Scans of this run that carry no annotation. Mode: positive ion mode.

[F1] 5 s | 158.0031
[78.998,9%]
[90.948,5%]
[97.008,36%]
[97.103,2%]
[106.992,43%]
[107.951,3%]
[113.073,3%]
[113.964,11%]
[114.056,2%]
[116.071,7%]
[125.003,100%]
[125.961,3%]
[126.008,2%]
[128.951,14%]
[131.974,10%]
[135.946,7%]
[146.961,9%]
[153.956,5%]

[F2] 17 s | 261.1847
[81.071,4%]
[107.087,2%]
[109.103,4%]
[116.054,4%]
[120.082,3%]
[127.046,2%]
[131.051,2%]
[147.118,3%]
[149.023,22%]
[177.053,3%]
[205.126,11%]
[219.176,4%]
[245.229,4%]
[261.184,100%]

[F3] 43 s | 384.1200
[86.097,1%]
[110.071,1%]
[136.062,9%]
[162.077,10%]
[188.057,6%]
[192.051,4%]
[206.067,6%]
[234.062,9%]
[252.073,100%]
[253.075,12%]
[287.147,4%]
[305.157,30%]
[306.160,2%]
[367.113,10%]
[384.115,14%]

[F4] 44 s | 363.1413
[84.082,5%]
[86.098,18%]
[89.060,100%]
[105.071,20%]
[106.075,16%]
[112.087,27%]
[122.098,24%]
[123.101,13%]
[125.000,89%]
[133.086,49%]
[149.025,16%]
[152.058,4%]
[169.026,31%]
[177.114,15%]
[202.087,19%]
[231.065,5%]
[239.090,16%]
[363.140,65%]

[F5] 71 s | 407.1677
[87.044,4%]
[89.060,86%]
[90.064,4%]
[98.985,8%]
[107.072,3%]
[125.000,100%]
[126.005,3%]
[133.086,55%]
[134.091,3%]
[169.026,38%]
[177.112,9%]
[213.052,9%]
[231.063,4%]
[257.078,8%]
[275.093,3%]
[283.117,2%]
[287.152,6%]
[301.110,4%]

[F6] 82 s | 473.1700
[84.082,2%]
[86.098,6%]
[102.062,2%]
[140.070,3%]
[168.205,2%]
[215.142,2%]
[287.151,7%]
[305.161,3%]
[331.176,2%]
[333.003,2%]
[375.205,8%]
[376.208,2%]
[393.209,100%]
[394.212,24%]
[395.222,2%]
[430.099,2%]
[455.164,31%]
[456.174,3%]

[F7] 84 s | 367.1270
[163.028,5%]
[181.041,1%]
[189.043,5%]
[207.054,13%]
[233.069,20%]
[234.073,2%]
[251.080,13%]
[252.088,1%]
[259.085,2%]
[277.068,1%]
[277.095,29%]
[278.099,3%]
[321.069,3%]
[321.087,5%]
[321.122,100%]
[322.089,1%]
[322.125,18%]
[323.126,2%]

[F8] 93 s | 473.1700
[86.097,7%]
[129.103,1%]
[131.087,4%]
[287.151,3%]
[313.164,1%]
[331.178,3%]
[367.119,3%]
[375.199,13%]
[376.206,1%]
[393.137,3%]
[393.209,100%]
[394.212,26%]
[395.221,4%]
[411.145,3%]
[455.164,28%]
[456.177,5%]
[473.175,95%]

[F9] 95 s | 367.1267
[86.098,1%]
[110.072,1%]
[145.019,1%]
[155.083,1%]
[163.028,5%]
[189.046,5%]
[207.054,12%]
[233.069,21%]
[234.072,2%]
[251.080,12%]
[259.089,2%]
[277.068,1%]
[277.095,26%]
[278.098,3%]
[321.122,100%]
[322.125,17%]
[323.125,3%]
[348.170,2%]

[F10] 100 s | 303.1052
[81.070,1%]
[86.097,1%]
[115.087,1%]
[172.076,1%]
[200.107,3%]
[201.019,1%]
[217.133,2%]
[218.999,1%]
[231.084,38%]
[232.087,4%]
[237.010,2%]
[239.026,1%]
[245.045,2%]
[245.100,1%]
[259.078,3%]
[270.075,1%]
[275.110,1%]
[303.105,100%]

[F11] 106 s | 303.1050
[86.097,3%]
[115.037,3%]
[115.087,3%]
[143.118,1%]
[161.048,1%]
[189.044,1%]
[203.034,2%]
[207.054,1%]
[231.084,93%]
[232.087,10%]
[233.088,1%]
[236.001,1%]
[245.045,3%]
[245.098,1%]
[267.170,2%]
[275.110,2%]
[279.990,2%]
[303.106,100%]

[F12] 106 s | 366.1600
[84.082,21%]
[86.098,47%]
[120.083,49%]
[152.040,51%]
[163.030,22%]
[182.015,29%]
[207.057,43%]
[229.040,41%]
[233.070,55%]
[251.085,25%]
[277.101,37%]
[304.126,59%]
[307.168,45%]
[321.128,39%]
[322.137,44%]
[343.110,24%]
[347.167,100%]
[348.178,58%]

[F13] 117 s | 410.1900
[86.097,1%]
[163.030,2%]
[189.046,1%]
[207.054,3%]
[233.069,6%]
[251.084,3%]
[259.089,1%]
[277.095,4%]
[278.099,2%]
[321.128,2%]
[351.189,3%]
[365.148,2%]
[391.193,3%]
[392.204,1%]
[410.186,100%]

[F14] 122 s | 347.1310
[86.097,7%]
[166.049,1%]
[188.071,1%]
[208.061,2%]
[217.104,2%]
[226.086,1%]
[237.196,2%]
[240.101,1%]
[241.097,2%]
[268.095,1%]
[275.110,56%]
[276.113,8%]
[284.091,2%]
[287.102,2%]
[289.125,3%]
[301.120,2%]
[319.135,3%]
[347.130,100%]

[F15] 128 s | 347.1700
[84.045,1%]
[84.081,1%]
[86.098,1%]
[89.060,1%]
[102.056,1%]
[130.050,1%]
[148.062,1%]
[160.063,1%]
[187.144,1%]
[244.153,1%]
[287.115,2%]
[287.151,2%]
[347.167,100%]

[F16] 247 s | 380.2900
[81.070,2%]
[83.061,3%]
[84.081,5%]
[85.102,4%]
[95.061,31%]
[112.087,40%]
[113.071,2%]
[113.096,4%]
[114.066,26%]
[121.101,2%]
[169.122,6%]
[252.170,4%]
[320.154,2%]
[321.165,2%]
[351.263,2%]
[363.264,10%]
[364.266,3%]
[380.288,100%]

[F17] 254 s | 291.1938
[81.071,66%]
[93.071,48%]
[95.087,72%]
[105.072,52%]
[107.087,51%]
[109.066,55%]
[119.087,58%]
[131.087,51%]
[135.082,100%]
[145.103,52%]
[151.114,75%]
[153.130,57%]
[244.210,54%]
[246.226,55%]
[272.206,51%]
[273.189,83%]
[274.221,54%]
[275.205,50%]

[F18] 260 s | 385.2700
[81.072,10%]
[89.037,32%]
[90.057,7%]
[93.072,7%]
[95.087,10%]
[109.103,7%]
[121.103,8%]
[126.024,11%]
[147.117,9%]
[184.133,11%]
[198.185,7%]
[200.201,28%]
[214.216,7%]
[240.196,23%]
[258.206,100%]
[259.209,8%]
[323.269,10%]
[385.268,19%]

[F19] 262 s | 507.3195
[79.055,3%]
[81.070,4%]
[89.060,5%]
[93.070,3%]
[95.086,4%]
[107.086,3%]
[109.101,3%]
[121.101,3%]
[133.086,4%]
[137.046,100%]
[138.050,5%]
[139.050,4%]
[415.270,19%]
[416.273,6%]
[433.280,2%]
[489.306,14%]
[490.308,5%]
[507.315,7%]

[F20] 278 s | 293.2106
[79.055,47%]
[81.070,68%]
[83.086,42%]
[93.070,68%]
[95.050,42%]
[95.086,64%]
[99.081,74%]
[107.049,58%]
[107.086,60%]
[121.101,51%]
[133.101,55%]
[135.117,40%]
[151.112,90%]
[163.112,100%]
[177.127,52%]
[275.200,85%]
[277.215,80%]
[293.209,71%]

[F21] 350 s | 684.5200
[85.102,2%]
[87.044,1%]
[89.060,18%]
[95.086,1%]
[97.102,1%]
[133.086,12%]
[177.112,4%]
[297.278,100%]
[298.282,23%]
[299.285,2%]

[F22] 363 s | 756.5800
[83.086,1%]
[85.102,2%]
[87.045,5%]
[89.060,24%]
[95.086,2%]
[97.102,1%]
[103.039,2%]
[117.091,2%]
[131.070,1%]
[133.086,16%]
[177.112,4%]
[237.075,2%]
[283.263,32%]
[311.294,26%]
[312.297,6%]
[325.310,100%]
[326.313,25%]
[327.318,2%]

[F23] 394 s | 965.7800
[83.086,3%]
[85.102,6%]
[89.060,2%]
[95.086,2%]
[97.102,5%]
[105.001,37%]
[111.117,4%]
[123.011,3%]
[269.247,4%]
[273.188,2%]
[283.263,10%]
[291.198,2%]
[297.278,7%]
[311.294,100%]
[312.297,31%]
[313.300,4%]
[345.209,4%]
[531.408,5%]

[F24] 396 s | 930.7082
[81.070,1%]
[83.086,1%]
[85.102,1%]
[87.045,4%]
[89.060,23%]
[90.063,1%]
[95.086,1%]
[97.102,1%]
[109.101,1%]
[117.091,1%]
[131.070,1%]
[133.086,15%]
[177.112,4%]
[367.357,100%]
[368.360,27%]
[369.363,2%]
[411.381,1%]
[930.712,1%]

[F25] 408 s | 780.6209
[81.071,2%]
[85.102,2%]
[87.045,2%]
[89.060,3%]
[95.086,3%]
[115.076,3%]
[117.091,4%]
[171.138,9%]
[199.169,100%]
[200.173,12%]
[227.200,8%]
[228.203,2%]
[255.231,9%]
[283.263,89%]
[284.266,18%]
[311.294,9%]
[312.298,2%]
[780.621,5%]

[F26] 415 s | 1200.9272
[81.070,2%]
[83.086,2%]
[85.102,2%]
[87.044,2%]
[89.060,4%]
[95.086,3%]
[97.102,2%]
[109.101,2%]
[117.091,2%]
[133.086,2%]
[283.263,100%]
[284.266,18%]
[309.278,1%]
[311.294,95%]
[312.297,19%]
[327.288,1%]
[1200.921,2%]

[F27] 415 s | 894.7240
[81.070,2%]
[85.102,3%]
[89.060,4%]
[95.086,3%]
[101.060,13%]
[117.091,2%]
[241.216,5%]
[255.231,25%]
[256.235,4%]
[269.247,80%]
[270.250,16%]
[283.263,100%]
[284.266,19%]
[297.278,21%]
[298.282,4%]
[311.294,12%]
[312.298,5%]
[894.725,4%]

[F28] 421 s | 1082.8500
[81.070,4%]
[83.086,4%]
[85.102,3%]
[89.060,5%]
[95.086,6%]
[97.102,3%]
[283.263,53%]
[284.266,10%]
[297.278,85%]
[298.282,16%]
[311.294,100%]
[312.297,24%]
[325.273,29%]
[325.310,7%]
[326.277,7%]
[339.326,8%]
[340.329,5%]
[1082.849,4%]

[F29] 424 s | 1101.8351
[81.071,1%]
[87.045,1%]
[89.060,1%]
[98.985,1%]
[115.076,1%]
[117.091,4%]
[175.133,2%]
[233.178,1%]
[281.248,2%]
[283.268,1%]
[309.284,1%]
[311.294,4%]
[312.297,5%]
[313.301,3%]
[314.302,1%]
[817.560,2%]
[818.558,1%]
[1101.835,100%]

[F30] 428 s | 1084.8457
[81.070,1%]
[83.086,1%]
[89.060,2%]
[95.086,2%]
[109.101,1%]
[133.086,1%]
[255.231,9%]
[256.235,1%]
[283.263,100%]
[284.266,19%]
[297.242,1%]
[297.278,3%]
[298.282,2%]
[309.278,2%]
[311.294,15%]
[312.297,5%]
[327.288,1%]
[1084.848,2%]

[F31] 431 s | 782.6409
[81.070,1%]
[83.087,1%]
[87.045,2%]
[89.060,14%]
[95.086,1%]
[97.103,1%]
[109.103,1%]
[115.076,1%]
[117.091,3%]
[131.072,1%]
[133.086,10%]
[177.112,3%]
[395.339,4%]
[395.388,100%]
[396.392,32%]
[397.394,2%]
[703.498,2%]
[782.636,2%]

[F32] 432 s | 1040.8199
[81.070,2%]
[83.086,2%]
[85.102,2%]
[89.060,5%]
[95.086,3%]
[109.101,2%]
[117.091,2%]
[133.086,2%]
[255.231,8%]
[283.263,100%]
[284.266,20%]
[297.242,3%]
[297.279,8%]
[298.282,5%]
[309.278,7%]
[311.294,33%]
[312.297,12%]
[1040.827,3%]

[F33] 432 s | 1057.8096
[89.061,1%]
[95.087,1%]
[98.986,1%]
[200.237,3%]
[311.294,2%]
[312.297,3%]
[313.300,2%]
[314.310,1%]
[773.537,3%]
[774.540,2%]
[1057.809,100%]

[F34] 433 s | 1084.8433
[81.070,1%]
[83.086,1%]
[85.102,1%]
[89.060,2%]
[95.086,2%]
[133.086,1%]
[255.231,17%]
[256.235,3%]
[283.263,100%]
[284.266,18%]
[311.294,16%]
[312.297,3%]
[327.288,1%]
[1084.842,2%]

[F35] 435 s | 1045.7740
[87.045,1%]
[89.060,1%]
[98.985,1%]
[117.092,1%]
[283.263,3%]
[284.266,4%]
[285.270,2%]
[311.294,2%]
[312.297,2%]
[313.303,1%]
[789.533,3%]
[790.553,1%]
[1045.774,100%]

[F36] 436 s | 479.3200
[98.985,87%]
[100.989,3%]
[116.995,2%]
[124.938,24%]
[142.948,2%]
[311.136,10%]
[312.141,1%]
[447.348,1%]
[479.323,100%]

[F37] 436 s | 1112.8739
[81.070,2%]
[83.086,2%]
[85.102,2%]
[89.060,3%]
[95.086,3%]
[97.102,1%]
[109.101,1%]
[133.086,2%]
[283.263,100%]
[284.266,19%]
[309.278,2%]
[311.294,95%]
[312.297,19%]
[327.288,1%]
[1112.874,2%]

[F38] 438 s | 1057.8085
[200.240,1%]
[311.294,2%]
[312.297,2%]
[313.300,1%]
[314.302,1%]
[773.538,4%]
[774.541,2%]
[1057.809,100%]

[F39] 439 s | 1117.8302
[87.045,1%]
[283.263,2%]
[284.266,1%]
[285.274,1%]
[311.294,2%]
[312.298,2%]
[313.300,1%]
[833.560,2%]
[834.564,1%]
[861.585,2%]
[862.608,1%]
[1117.830,100%]

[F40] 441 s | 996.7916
[81.070,1%]
[83.086,1%]
[89.060,2%]
[95.086,2%]
[133.086,1%]
[255.231,10%]
[256.235,2%]
[281.247,2%]
[283.263,100%]
[284.266,19%]
[285.269,1%]
[311.294,15%]
[312.297,3%]
[327.289,1%]
[996.791,2%]

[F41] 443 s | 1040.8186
[81.070,1%]
[85.102,1%]
[89.060,2%]
[95.086,2%]
[133.086,1%]
[255.231,27%]
[256.235,5%]
[283.263,100%]
[284.266,19%]
[297.278,1%]
[311.294,26%]
[312.297,6%]
[327.288,1%]
[1040.818,2%]

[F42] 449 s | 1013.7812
[115.077,1%]
[115.112,1%]
[117.091,2%]
[173.153,1%]
[283.268,1%]
[311.294,1%]
[312.298,1%]
[313.307,1%]
[479.323,4%]
[480.328,1%]
[729.509,3%]
[730.509,1%]
[1013.783,100%]

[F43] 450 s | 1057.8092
[87.045,1%]
[95.087,1%]
[98.985,6%]
[117.092,1%]
[283.267,1%]
[311.295,2%]
[312.297,2%]
[313.305,1%]
[773.537,3%]
[774.546,2%]
[939.727,1%]
[1057.809,100%]

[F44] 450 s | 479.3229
[98.985,73%]
[100.989,3%]
[116.995,2%]
[124.938,27%]
[142.948,2%]
[200.237,1%]
[311.135,13%]
[312.139,2%]
[479.323,100%]

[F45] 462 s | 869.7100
[89.061,2%]
[98.985,100%]
[116.996,3%]
[200.240,2%]
[267.176,2%]
[286.995,2%]
[355.135,2%]
[479.323,7%]
[587.242,4%]
[791.548,14%]
[835.579,5%]
[836.073,6%]
[836.590,3%]
[846.188,1%]
[846.529,4%]
[846.863,2%]
[849.491,2%]
[851.180,2%]

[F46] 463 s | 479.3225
[80.948,2%]
[86.097,1%]
[90.977,2%]
[98.984,3%]
[124.938,27%]
[142.948,3%]
[158.964,1%]
[200.237,2%]
[216.922,2%]
[218.919,1%]
[226.950,1%]
[242.284,13%]
[243.287,5%]
[244.228,1%]
[270.315,1%]
[311.135,13%]
[312.139,2%]
[479.323,100%]

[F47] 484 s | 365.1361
[81.047,4%]
[84.961,7%]
[90.977,40%]
[95.038,4%]
[98.079,6%]
[220.936,7%]
[301.152,21%]
[310.853,7%]
[319.160,8%]
[338.808,6%]
[338.846,5%]
[365.135,100%]

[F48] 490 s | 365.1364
[84.961,6%]
[90.977,45%]
[177.865,4%]
[220.917,7%]
[220.938,19%]
[243.102,5%]
[301.150,11%]
[308.035,4%]
[319.161,17%]
[338.847,7%]
[365.136,100%]

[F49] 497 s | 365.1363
[84.961,5%]
[90.978,29%]
[117.105,5%]
[161.863,5%]
[192.914,4%]
[209.986,5%]
[220.937,6%]
[224.941,5%]
[301.151,9%]
[319.161,9%]
[339.225,6%]
[343.886,7%]
[365.135,100%]

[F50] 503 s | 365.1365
[90.978,31%]
[140.069,6%]
[182.072,5%]
[301.147,6%]
[319.159,9%]
[339.223,6%]
[354.174,5%]
[365.136,100%]

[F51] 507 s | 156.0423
[88.953,11%]
[90.948,21%]
[97.008,28%]
[97.065,9%]
[106.992,41%]
[111.969,56%]
[113.964,81%]
[115.964,33%]
[125.003,85%]
[126.956,21%]
[129.979,21%]
[130.063,10%]
[131.974,38%]
[133.950,12%]
[133.975,15%]
[144.966,16%]
[151.961,9%]
[156.042,100%]

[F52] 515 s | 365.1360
[84.961,6%]
[90.978,20%]
[94.075,4%]
[114.904,5%]
[140.071,6%]
[192.881,5%]
[220.937,6%]
[243.102,4%]
[260.038,4%]
[301.207,5%]
[319.161,7%]
[339.228,18%]
[345.053,5%]
[350.672,6%]
[365.135,100%]

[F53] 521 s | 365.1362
[82.919,4%]
[84.961,5%]
[90.978,22%]
[100.970,5%]
[233.143,5%]
[361.872,7%]
[365.136,100%]

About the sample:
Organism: Homo sapiens
Instrument: Q Exactive
Preparation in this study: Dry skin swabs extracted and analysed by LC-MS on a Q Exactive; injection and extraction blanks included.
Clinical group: post rupture
Material: skin swab, left hip (dry swab)
Time: 14 days since placement
Dataset: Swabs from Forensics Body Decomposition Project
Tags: Corpse, Swab, Decomposition
MassIVE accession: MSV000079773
